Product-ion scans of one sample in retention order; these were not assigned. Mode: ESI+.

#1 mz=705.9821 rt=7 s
{"Mz": [602.0237, 622.0429, 644.0129, 645.0074, 646.0178, 685.9597, 705.9778],
 "RelativeIntensity": [87, 37, 1000, 131, 50, 37, 230]}

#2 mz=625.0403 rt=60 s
{"Mz": [477.9887, 540.0065, 558.0173, 622.0291, 623.0326],
 "RelativeIntensity": [46, 103, 34, 1000, 173]}

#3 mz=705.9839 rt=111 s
{"Mz": [582.0212, 602.0270, 603.0143, 644.0105, 645.0234, 685.9671, 705.9785],
 "RelativeIntensity": [74, 162, 45, 1000, 100, 57, 242]}

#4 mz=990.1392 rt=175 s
{"Mz": [369.1150, 370.1189, 371.1161, 387.1234, 644.0091],
 "RelativeIntensity": [1000, 118, 51, 76, 188]}

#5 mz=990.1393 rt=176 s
{"Mz": [158.9634, 369.1145, 370.1171, 371.1221, 387.1271, 644.0103, 645.0046],
 "RelativeIntensity": [34, 1000, 165, 31, 41, 152, 41]}

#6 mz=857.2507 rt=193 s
{"Mz": [123.0438, 139.0353, 151.0373, 235.0602, 247.0598, 265.0727, 289.0696, 291.0874, 301.0706, 303.0850, 304.0884, 323.0529, 324.0523, 441.1181, 441.1697, 442.1276, 573.1545, 593.1618, 594.1755],
 "RelativeIntensity": [46, 50, 65, 68, 59, 44, 221, 157, 154, 1000, 144, 123, 43, 420, 115, 44, 73, 115, 80]}

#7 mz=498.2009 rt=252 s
{"Mz": [107.0488, 108.0532, 133.0654, 147.0786, 158.9956, 161.0976, 177.0037, 185.0454, 187.1118, 188.1148, 194.0513, 203.0513, 207.0322, 213.0770, 249.0424, 259.0897, 260.0916, 268.0956, 281.1522, 291.0889, 304.0931, 355.1197, 417.1761, 495.2643, 498.1998],
 "RelativeIntensity": [1000, 104, 201, 104, 208, 71, 76, 158, 178, 52, 42, 111, 104, 43, 51, 164, 42, 385, 121, 138, 47, 77, 47, 41, 61]}

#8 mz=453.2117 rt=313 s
{"Mz": [124.0852, 209.0755, 213.0367, 231.0589, 251.1272, 293.1331, 301.1009, 309.1649, 450.2500, 451.2680, 453.2094],
 "RelativeIntensity": [44, 60, 50, 58, 55, 55, 66, 47, 48, 463, 1000]}

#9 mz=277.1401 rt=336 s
{"Mz": [84.9612, 173.0512, 201.0455, 202.0477, 219.0553, 220.0575, 277.1432],
 "RelativeIntensity": [77, 98, 1000, 137, 474, 52, 102]}

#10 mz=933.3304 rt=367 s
{"Mz": [145.0233, 158.9629, 177.0559, 217.0848, 563.2224, 739.2856, 933.3320],
 "RelativeIntensity": [28, 37, 31, 30, 39, 60, 1000]}

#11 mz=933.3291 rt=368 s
{"Mz": [563.2277, 739.2719, 933.3278],
 "RelativeIntensity": [37, 50, 1000]}

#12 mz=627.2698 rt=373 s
{"Mz": [161.0966, 213.1126, 227.1266, 231.0507, 245.0734, 249.0643, 263.0828, 287.0772, 301.0962, 401.1479, 425.1795, 439.1620, 440.1695, 441.1661, 453.1797, 457.1741, 458.1805, 471.1880, 472.1883, 542.0084, 560.0217, 623.0219, 624.0330, 624.3500, 625.0374, 625.3246, 627.2698],
 "RelativeIntensity": [63, 86, 336, 57, 83, 57, 161, 68, 115, 67, 64, 148, 168, 64, 240, 219, 104, 82, 51, 142, 86, 83, 1000, 56, 188, 130, 655]}

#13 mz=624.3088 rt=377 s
{"Mz": [477.9899, 540.0061, 558.0168, 622.0291],
 "RelativeIntensity": [43, 117, 37, 1000]}

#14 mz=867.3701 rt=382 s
{"Mz": [437.1945, 438.1947, 453.1675, 454.1706, 455.1680],
 "RelativeIntensity": [82, 32, 1000, 274, 104]}

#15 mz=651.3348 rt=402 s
{"Mz": [347.2191, 437.2143, 463.2296, 648.4108, 649.3471, 649.3818, 651.3349],
 "RelativeIntensity": [55, 123, 133, 49, 74, 80, 1000]}

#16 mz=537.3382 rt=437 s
{"Mz": [71.0896, 227.1244, 262.9217, 519.3344, 535.3055, 537.3419],
 "RelativeIntensity": [50, 53, 60, 58, 59, 1000]}

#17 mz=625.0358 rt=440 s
{"Mz": [477.9893, 540.0055, 622.0284, 623.0322],
 "RelativeIntensity": [49, 102, 1000, 156]}

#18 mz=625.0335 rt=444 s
{"Mz": [477.9894, 540.0062, 558.0175, 622.0283, 623.0315, 625.0321],
 "RelativeIntensity": [42, 107, 34, 1000, 190, 30]}

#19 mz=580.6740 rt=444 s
{"Mz": [133.0885, 149.0965, 163.1115, 177.1107, 188.1022, 214.1178, 247.2046, 253.1381, 407.2031, 409.1808, 419.1786, 439.1634, 451.2334, 481.2660, 537.2969, 556.6266, 577.3304, 578.3353, 578.6643, 578.8643, 579.0002, 580.6713],
 "RelativeIntensity": [41, 27, 25, 37, 21, 19, 34, 19, 39, 24, 24, 28, 28, 24, 21, 20, 90, 65, 79, 27, 53, 1000]}

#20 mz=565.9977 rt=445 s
{"Mz": [85.1020, 89.0616, 133.0872, 177.1109, 189.1125, 193.1242, 211.0921, 253.1366, 379.2083, 391.1706, 407.1978, 423.1899, 451.2314, 495.2416, 563.3134, 563.3535, 563.9885, 564.3294, 565.9954],
 "RelativeIntensity": [36, 67, 50, 34, 38, 44, 29, 30, 29, 29, 55, 34, 54, 29, 103, 121, 53, 56, 1000]}

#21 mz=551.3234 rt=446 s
{"Mz": [121.0646, 133.0876, 184.0964, 193.1204, 277.0903, 294.2183, 363.1808, 407.1962, 451.2268, 548.3354, 549.3144, 549.6525, 551.3206],
 "RelativeIntensity": [42, 44, 35, 118, 35, 40, 37, 41, 57, 78, 151, 122, 1000]}

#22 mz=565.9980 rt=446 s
{"Mz": [133.0863, 164.9182, 184.1064, 375.2181, 563.3153, 563.9906, 564.3261, 565.9965],
 "RelativeIntensity": [56, 38, 39, 44, 92, 54, 112, 1000]}

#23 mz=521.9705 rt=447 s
{"Mz": [133.0850, 519.3232, 519.9621, 520.2988, 521.9716],
 "RelativeIntensity": [94, 231, 189, 130, 1000]}

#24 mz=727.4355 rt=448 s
{"Mz": [121.0661, 133.0862, 153.0909, 177.1130, 189.1089, 227.1255, 247.2041, 495.2710, 544.3205, 724.4350, 724.4865, 725.4186, 727.4337],
 "RelativeIntensity": [26, 45, 23, 23, 34, 53, 18, 16, 18, 37, 27, 45, 1000]}

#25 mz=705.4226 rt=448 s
{"Mz": [89.0596, 133.0871, 275.1737, 291.2315, 491.2666, 644.0096, 702.9126, 703.3646, 705.4199],
 "RelativeIntensity": [25, 39, 14, 14, 13, 19, 13, 21, 1000]}

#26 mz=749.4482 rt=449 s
{"Mz": [89.0608, 133.0863, 184.0708, 227.1305, 232.1330, 247.2038, 416.2325, 467.2639, 558.3354, 747.4089, 747.4675, 749.4468],
 "RelativeIntensity": [29, 34, 44, 27, 34, 35, 28, 28, 30, 48, 29, 1000]}

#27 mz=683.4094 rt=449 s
{"Mz": [89.0584, 133.0850, 144.0760, 165.0940, 167.1120, 177.0910, 227.1282, 227.1985, 495.2950, 507.2702, 680.4303, 680.9020, 681.3721, 681.4118, 683.4084],
 "RelativeIntensity": [20, 16, 27, 17, 18, 17, 20, 26, 16, 17, 24, 20, 29, 33, 1000]}

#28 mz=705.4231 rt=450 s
{"Mz": [89.0603, 171.1088, 225.1240, 227.1303, 639.8818, 641.3579, 702.4299, 703.4531, 705.4187],
 "RelativeIntensity": [36, 26, 31, 35, 24, 24, 33, 33, 1000]}

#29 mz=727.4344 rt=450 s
{"Mz": [149.0949, 171.1034, 227.1263, 293.2062, 724.4600, 725.4276, 727.4354],
 "RelativeIntensity": [49, 76, 51, 42, 52, 69, 1000]}

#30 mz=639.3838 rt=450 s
{"Mz": [139.0744, 227.2046, 413.2423, 449.2580, 507.2764, 636.3628, 637.3677, 639.3805],
 "RelativeIntensity": [24, 32, 22, 21, 21, 31, 72, 1000]}

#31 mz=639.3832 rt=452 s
{"Mz": [89.0601, 171.0995, 227.1998, 283.2644, 311.3009, 390.2779, 449.2472, 636.3477, 637.3561, 639.3810],
 "RelativeIntensity": [64, 66, 88, 71, 52, 45, 97, 55, 254, 1000]}

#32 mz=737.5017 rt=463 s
{"Mz": [345.2339, 734.4388, 734.9337, 735.4455, 737.4995],
 "RelativeIntensity": [56, 46, 46, 92, 1000]}

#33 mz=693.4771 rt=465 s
{"Mz": [89.0605, 690.9252, 691.3528, 691.4069, 693.4748],
 "RelativeIntensity": [37, 35, 44, 82, 1000]}

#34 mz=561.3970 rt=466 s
{"Mz": [109.1017, 181.0810, 193.1183, 227.1283, 447.2786, 558.3461, 559.3250, 561.3964],
 "RelativeIntensity": [18, 16, 24, 26, 19, 22, 30, 1000]}

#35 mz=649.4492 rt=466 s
{"Mz": [333.2043, 647.3906, 649.4517],
 "RelativeIntensity": [54, 91, 1000]}

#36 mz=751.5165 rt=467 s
{"Mz": [227.1347, 283.0209, 748.4391, 749.4479, 751.5182],
 "RelativeIntensity": [32, 43, 39, 142, 1000]}

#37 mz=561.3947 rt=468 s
{"Mz": [107.0878, 227.1264, 277.1464, 375.2437, 559.3235, 561.3968],
 "RelativeIntensity": [27, 36, 32, 32, 36, 1000]}

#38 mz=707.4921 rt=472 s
{"Mz": [183.1008, 227.1276, 705.4154, 707.4928],
 "RelativeIntensity": [51, 57, 124, 1000]}

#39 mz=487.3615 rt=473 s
{"Mz": [95.0829, 109.1012, 429.3160, 487.3596],
 "RelativeIntensity": [27, 25, 35, 1000]}

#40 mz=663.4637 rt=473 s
{"Mz": [136.0621, 163.1103, 309.2732, 629.3510, 661.3853, 663.4647],
 "RelativeIntensity": [49, 34, 36, 41, 46, 1000]}

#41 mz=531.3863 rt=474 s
{"Mz": [101.0607, 202.1153, 227.1261, 529.3206, 531.3868],
 "RelativeIntensity": [36, 28, 26, 31, 1000]}

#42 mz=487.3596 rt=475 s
{"Mz": [343.2229, 485.3171, 487.3599],
 "RelativeIntensity": [52, 33, 1000]}

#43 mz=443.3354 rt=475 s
{"Mz": [97.0655, 143.0714, 385.2951, 443.3331],
 "RelativeIntensity": [42, 41, 36, 1000]}

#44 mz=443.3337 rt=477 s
{"Mz": [135.1132, 427.3594, 441.3089, 443.3354],
 "RelativeIntensity": [56, 42, 40, 1000]}

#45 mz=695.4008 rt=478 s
{"Mz": [87.9362, 171.0992, 173.1285, 211.0948, 281.1624, 315.2325, 437.2119, 438.2191, 507.2923, 693.4127, 695.3965],
 "RelativeIntensity": [72, 54, 65, 98, 60, 50, 134, 63, 135, 222, 1000]}

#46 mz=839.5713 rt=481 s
{"Mz": [209.1134, 837.4518, 837.4970, 839.5716],
 "RelativeIntensity": [34, 36, 54, 1000]}

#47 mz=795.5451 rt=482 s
{"Mz": [189.1180, 538.5239, 793.4218, 793.4967, 795.5439],
 "RelativeIntensity": [21, 52, 18, 37, 1000]}

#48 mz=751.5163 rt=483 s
{"Mz": [184.0700, 226.9500, 577.5211, 749.4437, 751.5189],
 "RelativeIntensity": [39, 14, 15, 39, 1000]}

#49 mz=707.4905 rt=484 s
{"Mz": [109.0942, 369.1517, 704.4590, 705.3997, 707.4921],
 "RelativeIntensity": [13, 12, 13, 27, 1000]}

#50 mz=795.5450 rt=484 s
{"Mz": [173.1242, 283.0169, 437.2604, 538.5202, 793.4602, 793.5467, 795.5438],
 "RelativeIntensity": [42, 54, 51, 153, 56, 51, 1000]}

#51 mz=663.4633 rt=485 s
{"Mz": [184.0721, 309.1386, 311.2904, 661.4024, 663.4668],
 "RelativeIntensity": [10, 10, 16, 28, 1000]}

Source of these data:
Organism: Homo sapiens
Acquired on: maXis
Preparation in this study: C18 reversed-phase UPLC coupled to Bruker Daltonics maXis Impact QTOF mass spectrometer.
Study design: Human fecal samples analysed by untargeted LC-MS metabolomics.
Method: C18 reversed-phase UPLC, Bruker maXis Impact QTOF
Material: feces
Study: ONR - Human- QTOF
